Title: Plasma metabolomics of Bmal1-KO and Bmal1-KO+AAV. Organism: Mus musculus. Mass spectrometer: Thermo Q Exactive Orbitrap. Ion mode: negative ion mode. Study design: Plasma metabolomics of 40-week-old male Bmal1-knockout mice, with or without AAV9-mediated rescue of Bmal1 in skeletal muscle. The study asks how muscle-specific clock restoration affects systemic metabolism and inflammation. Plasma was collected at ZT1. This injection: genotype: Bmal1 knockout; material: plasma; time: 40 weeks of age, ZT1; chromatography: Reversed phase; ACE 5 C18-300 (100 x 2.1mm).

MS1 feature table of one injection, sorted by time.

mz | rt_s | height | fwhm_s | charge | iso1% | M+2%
267.091 | 565 | 1.1e5 | 3 | - | - | -
144.066 | 566 | 9.7e4 | 3 | - | - | -
355.972 | 566 | 1.0e5 | 3 | 1 | 16 | 14
383.171 | 567 | 1.3e5 | 3 | 1 | 20 | -
159.102 | 567 | 2.8e5 | 16 | 1 | 9 | -
241.108 | 567 | 1.1e5 | 3 | 1 | 12 | -
145.087 | 568 | 6.1e5 | 6 | 1 | 9 | -
186.113 | 568 | 5.2e5 | 3 | 1 | 9 | -
293.139 | 568 | 1.6e5 | 3 | 1 | 18 | -
165.055 | 569 | 1.2e5 | 3 | - | - | -
198.113 | 569 | 1.0e5 | 3 | 1 | 13 | -
262.148 | 569 | 9.2e4 | 2 | 1 | 17 | -
218.121 | 569 | 1.1e5 | 2 | 1 | 14 | -
79.956 | 569 | 9.5e4 | 2 | - | - | -
363.017 | 570 | 2.9e5 | 3 | 1 | 17 | 4
275.049 | 570 | 1.3e5 | 3 | 1 | 15 | -
258.981 | 570 | 1.9e5 | 3 | 1 | 10 | 34
121.065 | 571 | 5.1e5 | 3 | 1 | 10 | -
336.997 | 571 | 3.6e5 | 3 | 1 | 13 | 3
425.034 | 571 | 3.3e5 | 2 | 1 | 17 | 10
286.000 | 571 | 1.4e5 | 3 | 1 | 11 | -
330.980 | 571 | 1.2e5 | 3 | 1 | 16 | -
143.071 | 571 | 1.1e5 | 13 | - | - | -
92.007 | 571 | 9.4e4 | 21 | - | - | -
79.956 | 571 | 2.5e5 | 3 | - | - | -
313.036 | 571 | 1.2e5 | 4 | 1 | 17 | -
485.106 | 571 | 1.4e5 | 3 | 1 | 24 | -
299.005 | 572 | 1.9e5 | 3 | 1 | 14 | -
197.082 | 572 | 1.1e5 | 3 | 1 | 12 | -
90.027 | 572 | 8.6e4 | 59 | - | - | -
335.023 | 572 | 1.8e5 | 3 | 1 | 19 | -
227.129 | 572 | 9.0e4 | 3 | - | - | -
160.077 | 573 | 4.7e5 | 3 | 1 | 11 | -
956.484 | 573 | 3.3e5 | 3 | 1 | 52 | 17
186.113 | 573 | 2.1e5 | 3 | 1 | 10 | -
340.041 | 573 | 1.3e5 | 3 | 1 | 15 | -
334.132 | 573 | 8.7e4 | 3 | 1 | 16 | -
275.096 | 573 | 3.3e5 | 3 | 1 | 14 | 4
263.128 | 573 | 3.0e5 | 3 | 1 | 18 | -
200.093 | 574 | 2.6e5 | 4 | - | - | -
365.033 | 575 | 1.8e5 | 3 | 1 | 17 | -
245.139 | 575 | 1.0e5 | 3 | 1 | 12 | -
612.330 | 575 | 7.9e5 | 3 | 2 | 66 | -
237.124 | 576 | 7.0e5 | 3 | 1 | 13 | 3
178.051 | 576 | 1.3e5 | 3 | - | - | -
157.012 | 576 | 4.2e5 | 34 | 1 | 5 | -
245.093 | 576 | 2.2e5 | 3 | 1 | 16 | -
319.122 | 576 | 3.5e5 | 3 | 1 | 17 | -
235.064 | 576 | 1.7e5 | 3 | 1 | 9 | 5
173.082 | 577 | 1.6e5 | 4 | 1 | 9 | -
214.145 | 577 | 2.0e5 | 3 | 1 | 12 | -
243.077 | 577 | 1.0e5 | 3 | 1 | 17 | -
275.050 | 578 | 1.3e5 | 3 | 1 | 16 | -
169.087 | 578 | 8.6e4 | 20 | - | - | -
273.171 | 579 | 1.5e5 | 3 | 1 | 16 | -
261.113 | 579 | 2.8e5 | 3 | 1 | 19 | -
271.155 | 580 | 1.1e5 | 3 | 1 | 16 | -
227.092 | 580 | 1.6e5 | 3 | - | - | -
182.988 | 580 | 1.1e5 | 4 | - | - | -
360.148 | 580 | 8.8e4 | 3 | 1 | 21 | -
189.113 | 581 | 2.5e5 | 5 | 1 | 11 | -
160.040 | 581 | 3.1e5 | 3 | - | - | -
275.096 | 581 | 1.9e5 | 3 | 1 | 12 | -
395.243 | 581 | 1.4e5 | 2 | 1 | 23 | -
512.268 | 582 | 5.1e5 | 3 | 1 | 30 | 8
155.108 | 582 | 1.1e5 | 4 | 1 | 10 | -
203.032 | 583 | 2.0e5 | 3 | 1 | 9 | -
185.118 | 583 | 1.1e5 | 4 | 1 | 10 | -
173.118 | 583 | 1.3e5 | 5 | 1 | 11 | -
263.005 | 583 | 1.3e5 | 3 | 1 | 10 | 31
199.097 | 584 | 7.9e5 | 4 | 1 | 11 | 1
335.171 | 584 | 5.0e5 | 2 | 1 | 17 | 3
221.080 | 584 | 1.1e5 | 5 | 1 | 12 | -
189.017 | 584 | 1.8e5 | 3 | 1 | 9 | -
329.103 | 585 | 9.0e4 | 3 | 1 | 23 | -
243.123 | 585 | 8.6e4 | 3 | 1 | 13 | -
157.087 | 585 | 2.2e5 | 8 | 1 | 9 | -
288.938 | 585 | 9.0e4 | 3 | - | - | -
242.943 | 586 | 1.8e5 | 85 | - | - | -
266.101 | 586 | 3.6e5 | 3 | 1 | 11 | -
237.113 | 586 | 2.3e5 | 4 | 1 | 15 | -
337.039 | 586 | 2.6e5 | 3 | 1 | 17 | 4
305.100 | 586 | 1.2e5 | 4 | 1 | 16 | -
227.129 | 586 | 1.0e5 | 3 | 1 | 16 | -
273.171 | 587 | 1.7e5 | 3 | 1 | 17 | -
473.145 | 588 | 1.1e5 | 3 | 1 | 28 | 7
273.034 | 588 | 9.7e4 | 3 | 1 | 16 | -
498.289 | 589 | 1.2e5 | 3 | 1 | 31 | 8
316.947 | 589 | 1.4e5 | 35 | 1 | 7 | -
140.986 | 589 | 9.5e4 | 86 | - | - | -
512.268 | 590 | 2.7e5 | 3 | 1 | 29 | 8
229.017 | 590 | 1.9e5 | 7 | 1 | 10 | 4
272.096 | 590 | 1.4e5 | 3 | 1 | 12 | -
266.101 | 592 | 3.2e5 | 3 | 1 | 13 | -
457.019 | 592 | 1.7e5 | 3 | 1 | 20 | 7
213.023 | 592 | 9.5e4 | 3 | - | - | -
226.018 | 592 | 1.2e5 | 3 | - | - | -
379.002 | 592 | 1.1e5 | 3 | 1 | 19 | 38
406.022 | 592 | 1.1e5 | 3 | 1 | 16 | -
343.025 | 592 | 2.8e5 | 3 | 1 | 16 | -
295.078 | 592 | 1.1e5 | 3 | 1 | 11 | -
171.103 | 592 | 3.8e5 | 16 | 1 | 10 | -
207.069 | 592 | 2.2e5 | 3 | 1 | 10 | -
229.144 | 592 | 1.0e5 | 6 | 1 | 16 | -
155.071 | 594 | 1.3e5 | 7 | - | - | -
273.170 | 594 | 3.9e5 | 4 | 1 | 16 | 1
223.095 | 595 | 1.3e5 | 4 | 1 | 12 | -
158.978 | 595 | 4.9e5 | 87 | - | - | -
259.097 | 595 | 3.6e5 | 3 | 1 | 14 | -
269.176 | 596 | 3.0e5 | 3 | 1 | 16 | -
909.463 | 597 | 9.5e4 | 3 | 2 | 97 | -
257.176 | 597 | 1.2e5 | 3 | 1 | 20 | -
351.018 | 598 | 2.3e5 | 3 | 1 | 15 | 5
279.090 | 598 | 1.6e5 | 3 | 1 | 12 | -
251.129 | 598 | 1.8e5 | 13 | - | - | -
303.145 | 599 | 4.9e5 | 3 | 1 | 15 | 2
229.144 | 599 | 3.1e5 | 3 | 1 | 15 | -
213.113 | 599 | 1.5e5 | 3 | 1 | 13 | -
288.091 | 599 | 9.7e4 | 3 | 1 | 13 | -
786.912 | 600 | 1.4e5 | 3 | 2 | 96 | -
185.118 | 600 | 1.8e5 | 4 | 1 | 10 | -
275.005 | 601 | 9.5e4 | 3 | - | - | -
303.127 | 601 | 3.2e5 | 3 | 1 | 20 | 4
223.095 | 601 | 2.3e5 | 3 | 1 | 12 | -
291.083 | 601 | 9.3e4 | 54 | - | - | -
225.113 | 601 | 1.4e5 | 3 | 1 | 13 | -
174.056 | 601 | 1.7e5 | 3 | 1 | 11 | -
582.271 | 601 | 9.0e4 | 3 | 1 | 29 | -
736.389 | 602 | 3.0e5 | 3 | 2 | 80 | -
129.976 | 602 | 1.3e5 | 33 | - | - | -
180.973 | 602 | 4.3e5 | 83 | 1 | 4 | -
248.960 | 602 | 3.2e5 | 83 | - | - | -
187.134 | 602 | 3.0e5 | 3 | 1 | 12 | -
685.865 | 603 | 2.1e5 | 3 | 2 | 82 | -
341.124 | 603 | 9.2e4 | 3 | 1 | 20 | -
415.197 | 603 | 1.3e5 | 3 | 1 | 23 | -
231.160 | 603 | 1.2e5 | 3 | 1 | 16 | -
234.077 | 603 | 1.3e5 | 3 | 1 | 15 | -
498.289 | 604 | 4.1e5 | 3 | 1 | 33 | 8
229.062 | 604 | 1.6e5 | 3 | 1 | 12 | -
533.020 | 604 | 1.0e5 | 3 | 1 | 34 | 18
393.228 | 605 | 5.4e5 | 3 | 1 | 26 | 4
185.082 | 605 | 1.3e5 | 4 | - | - | -
213.113 | 605 | 1.8e5 | 3 | 1 | 13 | -
151.040 | 605 | 1.1e5 | 4 | - | - | -
349.002 | 605 | 3.5e5 | 3 | 1 | 17 | -
230.057 | 606 | 1.9e5 | 2 | 1 | 13 | -
226.027 | 606 | 3.7e5 | 2 | 1 | 8 | -
253.063 | 606 | 1.4e5 | 3 | 1 | 14 | -
146.961 | 607 | 1.0e5 | 86 | - | - | -
290.143 | 607 | 1.4e5 | 3 | 1 | 15 | -
373.150 | 607 | 1.1e5 | 2 | 1 | 31 | -
227.129 | 607 | 9.3e4 | 4 | - | - | -
199.008 | 607 | 2.8e5 | 3 | - | - | -
199.097 | 607 | 2.3e5 | 3 | - | - | -
155.107 | 608 | 3.8e5 | 3 | 1 | 14 | -
373.128 | 608 | 1.7e5 | 2 | - | - | -
373.075 | 608 | 1.5e5 | 2 | - | - | -
208.030 | 608 | 1.1e5 | 3 | - | - | -
201.005 | 608 | 9.9e4 | 3 | - | - | -
469.126 | 608 | 2.4e5 | 1 | 1 | 23 | -
271.007 | 608 | 2.3e5 | 2 | - | - | -
277.024 | 608 | 7.2e5 | 3 | 1 | 14 | -
512.144 | 608 | 1.4e5 | 2 | - | - | -
301.062 | 608 | 1.7e5 | 1 | - | - | -
608.195 | 608 | 8.6e4 | 1 | - | - | -
422.175 | 609 | 2.8e5 | 2 | - | - | -
92.007 | 609 | 1.2e5 | 46 | - | - | -
747.264 | 609 | 9.5e4 | 1 | - | - | -
443.151 | 609 | 8.9e4 | 2 | - | - | -
203.129 | 609 | 1.4e5 | 3 | - | - | -
239.092 | 609 | 1.1e5 | 2 | - | - | -
365.097 | 609 | 2.3e5 | 3 | - | - | -
886.335 | 610 | 6.6e5 | 3 | - | - | -
120.053 | 610 | 3.7e5 | 3 | - | - | -
233.154 | 610 | 1.4e5 | 122 | - | - | -
255.159 | 610 | 1.2e5 | 3 | - | - | -
205.735 | 610 | 2.3e5 | 2 | - | - | -
279.627 | 610 | 1.1e5 | 2 | - | - | -
205.794 | 610 | 9.9e4 | 3 | - | - | -
864.343 | 610 | 9.3e4 | 1 | - | - | -
107.050 | 610 | 7.8e5 | 3 | 1 | 5 | -
316.095 | 610 | 5.1e5 | 3 | 1 | 20 | 39
651.214 | 610 | 1.7e5 | 3 | - | - | -
326.124 | 610 | 1.3e5 | 3 | - | - | -
98.995 | 610 | 1.1e5 | 1 | - | - | -
206.298 | 610 | 1.0e5 | 2 | - | - | -
134.061 | 610 | 8.9e4 | 2 | - | - | -
599.200 | 610 | 6.6e5 | 2 | 1 | 41 | 12
887.339 | 610 | 3.9e5 | 2 | 1 | 30 | -
213.113 | 610 | 2.1e5 | 2 | - | - | -
228.160 | 610 | 1.4e5 | 3 | - | - | -
364.162 | 610 | 1.1e5 | 3 | - | - | -
214.144 | 610 | 8.8e4 | 3 | - | - | -
206.353 | 610 | 2.5e5 | 3 | - | - | -
280.605 | 610 | 1.2e5 | 2 | - | - | -
880.317 | 610 | 1.1e5 | 2 | - | - | -
162.055 | 610 | 9.3e4 | 2 | - | - | -
376.106 | 611 | 1.2e5 | 4 | - | - | -
410.077 | 611 | 3.1e5 | 4 | 1 | 21 | -
138.028 | 611 | 1.6e5 | 4 | - | - | -
394.099 | 611 | 1.1e5 | 4 | - | - | -
645.196 | 611 | 1.0e5 | 3 | - | - | -
340.074 | 611 | 1.2e5 | 4 | - | - | -
416.093 | 612 | 6.6e5 | 3 | 1 | 22 | -
338.077 | 612 | 3.0e5 | 5 | - | - | -
201.149 | 612 | 3.0e5 | 3 | 1 | 12 | -
364.081 | 612 | 1.9e5 | 4 | - | - | -
253.107 | 612 | 1.2e5 | 4 | - | - | -
445.161 | 612 | 2.0e5 | 2 | 1 | 23 | -
484.080 | 612 | 1.1e5 | 2 | - | - | -
392.133 | 612 | 9.7e4 | 2 | - | - | -
229.144 | 612 | 5.5e5 | 2 | 1 | 16 | -
301.063 | 612 | 2.4e5 | 2 | - | - | -
304.081 | 612 | 1.8e5 | 2 | - | - | -
347.243 | 612 | 1.1e5 | 3 | 1 | 21 | -
387.117 | 612 | 9.9e4 | 3 | - | - | -
277.024 | 612 | 4.2e5 | 4 | 1 | 10 | -
337.156 | 612 | 2.0e5 | 2 | 1 | 16 | -
253.063 | 613 | 2.3e5 | 3 | 1 | 11 | -
199.008 | 613 | 1.1e5 | 5 | - | - | -
226.027 | 613 | 3.1e5 | 5 | 1 | 9 | -
144.045 | 613 | 1.3e5 | 25 | - | - | -
290.143 | 613 | 9.5e4 | 3 | 1 | 18 | -
241.106 | 613 | 4.6e5 | 3 | 1 | 11 | -
268.116 | 613 | 2.5e5 | 3 | 1 | 11 | -
178.978 | 614 | 9.9e4 | 38 | - | - | -
178.051 | 614 | 8.6e4 | 3 | - | - | -
214.145 | 615 | 1.2e5 | 3 | 1 | 11 | -
233.121 | 616 | 1.4e5 | 3 | 1 | 11 | -
211.134 | 616 | 4.8e5 | 3 | 1 | 12 | -
198.113 | 616 | 9.8e4 | 3 | 1 | 12 | -
257.139 | 618 | 1.0e5 | 3 | 1 | 15 | -
277.111 | 618 | 3.4e5 | 3 | 1 | 14 | 4
143.035 | 618 | 9.6e4 | 6 | 1 | 8 | -
213.113 | 619 | 2.3e5 | 4 | 1 | 12 | -
249.022 | 620 | 6.7e5 | 3 | 1 | 13 | 5
308.005 | 621 | 2.4e5 | 3 | 1 | 15 | 8
273.088 | 621 | 1.3e5 | 3 | - | - | -
239.092 | 621 | 3.7e5 | 4 | 1 | 15 | -
186.980 | 621 | 2.0e5 | 4 | 1 | 9 | 34
242.943 | 621 | 1.7e5 | 80 | - | - | -
521.311 | 623 | 1.1e5 | 3 | 1 | 31 | -
187.097 | 623 | 9.9e4 | 4 | 1 | 11 | -
281.175 | 623 | 1.0e5 | 3 | 1 | 17 | -
227.090 | 624 | 2.7e5 | 3 | 1 | 10 | -
251.096 | 625 | 2.2e5 | 3 | 1 | 12 | 5
169.087 | 627 | 1.3e5 | 5 | 1 | 17 | -
203.129 | 627 | 1.8e5 | 3 | 1 | 12 | -
138.020 | 627 | 1.6e5 | 5 | - | - | -
336.106 | 627 | 1.5e5 | 7 | 1 | 16 | -
319.116 | 628 | 5.0e5 | 8 | 1 | 18 | 2
525.246 | 628 | 1.2e5 | 3 | 1 | 28 | 7
387.103 | 628 | 1.3e5 | 10 | 1 | 18 | -
326.106 | 628 | 3.9e5 | 3 | 1 | 17 | 3
185.118 | 628 | 2.4e5 | 3 | 1 | 10 | -
225.113 | 629 | 1.2e5 | 4 | 1 | 11 | -
403.270 | 629 | 9.7e4 | 3 | 1 | 20 | -
186.056 | 629 | 4.6e5 | 3 | 1 | 13 | -
331.249 | 629 | 1.2e5 | 3 | 1 | 21 | -
255.160 | 630 | 9.3e4 | 4 | 1 | 16 | -
187.134 | 631 | 1.9e5 | 3 | 1 | 11 | -
200.129 | 631 | 2.3e5 | 3 | 1 | 10 | -
222.113 | 631 | 2.1e5 | 3 | 1 | 14 | -
496.274 | 632 | 9.5e4 | 3 | 1 | 33 | -
193.035 | 633 | 1.3e5 | 82 | - | - | -
257.176 | 633 | 1.2e5 | 3 | 1 | 14 | -
180.973 | 633 | 4.0e5 | 50 | - | - | -
367.139 | 633 | 1.6e5 | 3 | 1 | 20 | -
201.113 | 633 | 1.6e5 | 8 | 1 | 12 | -
263.059 | 635 | 2.1e5 | 5 | 1 | 12 | 5
271.155 | 635 | 1.1e5 | 5 | 1 | 18 | -
244.155 | 635 | 8.5e4 | 3 | 1 | 15 | -
145.051 | 635 | 1.6e5 | 4 | 1 | 8 | -
339.977 | 635 | 1.3e5 | 3 | 1 | 18 | 14
237.111 | 635 | 2.0e5 | 3 | 1 | 13 | -
222.113 | 638 | 3.6e5 | 3 | 1 | 13 | -
227.129 | 638 | 2.1e5 | 11 | 1 | 14 | -
297.132 | 639 | 1.1e5 | 3 | 1 | 17 | -
201.149 | 639 | 1.6e5 | 5 | 1 | 15 | -
287.223 | 639 | 9.0e4 | 3 | 1 | 16 | -
209.085 | 640 | 1.6e5 | 3 | 1 | 10 | -
151.040 | 640 | 1.1e5 | 4 | - | - | -
329.233 | 640 | 3.2e5 | 3 | 1 | 20 | 3
171.103 | 640 | 3.1e5 | 4 | 1 | 10 | -
498.289 | 640 | 1.9e5 | 4 | 1 | 34 | 8
224.129 | 640 | 2.4e5 | 3 | 1 | 13 | -
369.155 | 641 | 1.5e5 | 3 | 1 | 20 | -
310.163 | 641 | 1.3e5 | 3 | 1 | 16 | -
130.066 | 641 | 1.3e5 | 3 | - | - | -
168.030 | 641 | 1.2e5 | 7 | 1 | 8 | -
204.066 | 641 | 9.1e4 | 3 | 1 | 16 | -
202.051 | 642 | 1.7e5 | 3 | 1 | 15 | -
324.046 | 642 | 1.6e5 | 3 | 1 | 16 | -
256.059 | 642 | 2.1e5 | 2 | 1 | 13 | -
181.087 | 642 | 1.6e5 | 4 | 1 | 11 | -
188.072 | 642 | 1.6e5 | 2 | 1 | 15 | -
228.160 | 642 | 9.3e4 | 3 | 1 | 15 | -
173.118 | 643 | 8.0e5 | 4 | 1 | 10 | -
157.012 | 643 | 3.3e5 | 49 | 1 | 5 | -
241.106 | 643 | 1.2e5 | 4 | 1 | 13 | -
379.176 | 643 | 1.1e5 | 3 | 1 | 22 | -
257.176 | 644 | 7.2e5 | 3 | 1 | 15 | 1
185.118 | 645 | 4.1e5 | 3 | 1 | 12 | -
183.102 | 645 | 3.6e5 | 3 | 1 | 11 | -
216.066 | 645 | 1.1e5 | 3 | 1 | 14 | -
453.286 | 645 | 2.9e5 | 3 | 1 | 28 | 5
287.223 | 645 | 1.2e5 | 3 | 1 | 15 | -
291.044 | 645 | 1.5e5 | 3 | 1 | 18 | -
345.155 | 645 | 9.9e4 | 3 | 1 | 18 | -
222.113 | 646 | 1.9e5 | 3 | 1 | 13 | -
225.074 | 646 | 1.8e5 | 5 | 1 | 10 | -
263.129 | 646 | 1.0e5 | 3 | 1 | 18 | -
498.289 | 647 | 7.9e5 | 3 | 1 | 29 | 7
225.149 | 647 | 3.6e5 | 3 | 1 | 13 | -
113.989 | 647 | 1.4e5 | 81 | - | - | -
190.928 | 647 | 1.2e5 | 81 | - | - | -
381.184 | 647 | 5.9e5 | 3 | 1 | 25 | 32
158.978 | 647 | 4.9e5 | 81 | - | - | -
267.087 | 647 | 3.2e5 | 3 | 1 | 15 | -
375.184 | 647 | 2.5e5 | 4 | 1 | 20 | -
435.239 | 647 | 1.0e5 | 3 | 1 | 28 | -
459.200 | 648 | 1.7e5 | 3 | 1 | 26 | 5
224.129 | 648 | 1.7e5 | 3 | 1 | 13 | -
169.087 | 649 | 1.4e5 | 6 | - | - | -
271.155 | 649 | 1.0e5 | 3 | 1 | 16 | -
335.125 | 649 | 3.0e5 | 3 | 1 | 18 | 3
244.043 | 650 | 2.8e5 | 3 | 1 | 15 | 5
330.138 | 653 | 2.5e5 | 3 | 1 | 18 | 4
227.129 | 653 | 2.0e5 | 3 | 1 | 13 | -
198.059 | 653 | 5.6e5 | 3 | 1 | 9 | 5
199.079 | 653 | 1.3e5 | 3 | 1 | 12 | -
453.286 | 653 | 1.3e5 | 3 | 1 | 26 | -
350.104 | 653 | 1.2e5 | 3 | 1 | 19 | -
246.117 | 654 | 2.7e5 | 3 | 1 | 15 | -
290.101 | 654 | 2.2e5 | 3 | 1 | 14 | -
228.160 | 655 | 1.8e5 | 3 | 1 | 15 | -
209.082 | 655 | 1.3e5 | 3 | 1 | 12 | -
346.170 | 655 | 2.4e5 | 3 | 1 | 20 | 4
345.155 | 655 | 2.1e5 | 3 | - | - | -
213.149 | 655 | 1.0e5 | 3 | 1 | 12 | -
223.098 | 655 | 9.1e4 | 3 | 1 | 14 | -
146.939 | 656 | 1.2e5 | 81 | - | - | -
431.207 | 656 | 5.4e5 | 3 | 1 | 25 | 5
165.055 | 656 | 1.6e5 | 3 | 1 | 9 | -
215.129 | 657 | 1.3e5 | 4 | 1 | 12 | -
261.113 | 657 | 9.5e4 | 3 | 1 | 15 | -
213.113 | 657 | 9.2e4 | 4 | 1 | 15 | -
169.123 | 657 | 1.2e5 | 3 | 1 | 11 | -
369.155 | 657 | 1.7e5 | 3 | 1 | 21 | -
226.145 | 658 | 2.5e5 | 3 | 1 | 12 | -
775.679 | 658 | 1.2e5 | 3 | 1 | 15 | -
214.145 | 660 | 1.0e5 | 3 | 1 | 11 | -
316.947 | 660 | 1.8e5 | 49 | 1 | 7 | -
129.976 | 660 | 1.5e5 | 47 | - | - | -
384.935 | 660 | 8.6e4 | 48 | - | - | -
229.144 | 660 | 3.1e5 | 3 | - | - | -
170.985 | 661 | 1.1e5 | 3 | 1 | 9 | 28
204.067 | 661 | 8.9e4 | 3 | 1 | 14 | -
314.183 | 662 | 1.1e5 | 3 | 1 | 16 | -
366.114 | 662 | 7.6e5 | 3 | - | - | -
369.155 | 662 | 2.2e5 | 2 | 1 | 17 | -
157.064 | 662 | 1.9e5 | 3 | - | - | -
551.256 | 662 | 1.4e5 | 2 | 1 | 25 | -
326.127 | 662 | 1.4e5 | 3 | 1 | 20 | 24
257.175 | 662 | 1.0e5 | 3 | - | - | -
183.102 | 662 | 9.9e4 | 4 | - | - | -
288.098 | 663 | 3.6e5 | 3 | 1 | 12 | 31
461.287 | 663 | 3.6e5 | 2 | 1 | 29 | 6
342.153 | 663 | 1.9e5 | 3 | 1 | 15 | -
84.081 | 663 | 1.2e5 | 3 | - | - | -
344.119 | 663 | 9.6e4 | 3 | - | - | -
315.117 | 663 | 3.4e5 | 3 | - | - | -
360.097 | 663 | 2.1e5 | 3 | 1 | 15 | -
434.101 | 663 | 1.7e5 | 3 | 1 | 17 | -
314.101 | 663 | 1.2e5 | 3 | - | - | -
367.117 | 663 | 1.1e5 | 3 | - | - | -
453.285 | 663 | 6.1e5 | 3 | 1 | 31 | 5
92.007 | 663 | 9.6e4 | 44 | - | - | -
407.279 | 664 | 1.1e5 | 3 | 1 | 29 | -
185.118 | 664 | 1.6e5 | 4 | 1 | 12 | -
224.129 | 664 | 1.1e5 | 4 | 1 | 16 | -
255.121 | 665 | 2.4e5 | 3 | 1 | 14 | -
140.986 | 665 | 1.0e5 | 81 | - | - | -
163.040 | 665 | 1.4e5 | 6 | 1 | 10 | -
297.047 | 665 | 1.8e5 | 3 | 1 | 25 | 14
298.165 | 666 | 1.9e5 | 2 | 1 | 16 | -
397.220 | 666 | 9.0e4 | 3 | 1 | 21 | -
203.129 | 667 | 2.0e5 | 3 | 1 | 13 | -
207.102 | 667 | 1.5e5 | 3 | 1 | 11 | -
285.207 | 667 | 1.1e5 | 3 | 1 | 15 | -
301.121 | 667 | 9.7e4 | 7 | 1 | 19 | -
251.127 | 668 | 2.7e5 | 3 | 1 | 15 | -
556.325 | 668 | 2.1e5 | 3 | 1 | 27 | 6
412.141 | 668 | 1.6e5 | 3 | 1 | 21 | -
245.118 | 669 | 9.7e4 | 3 | 1 | 20 | -
257.176 | 670 | 2.7e5 | 3 | 1 | 15 | -
533.311 | 670 | 4.6e5 | 3 | 1 | 34 | 7
102.957 | 671 | 2.0e5 | 80 | - | - | -
215.010 | 671 | 1.7e5 | 4 | 1 | 11 | -
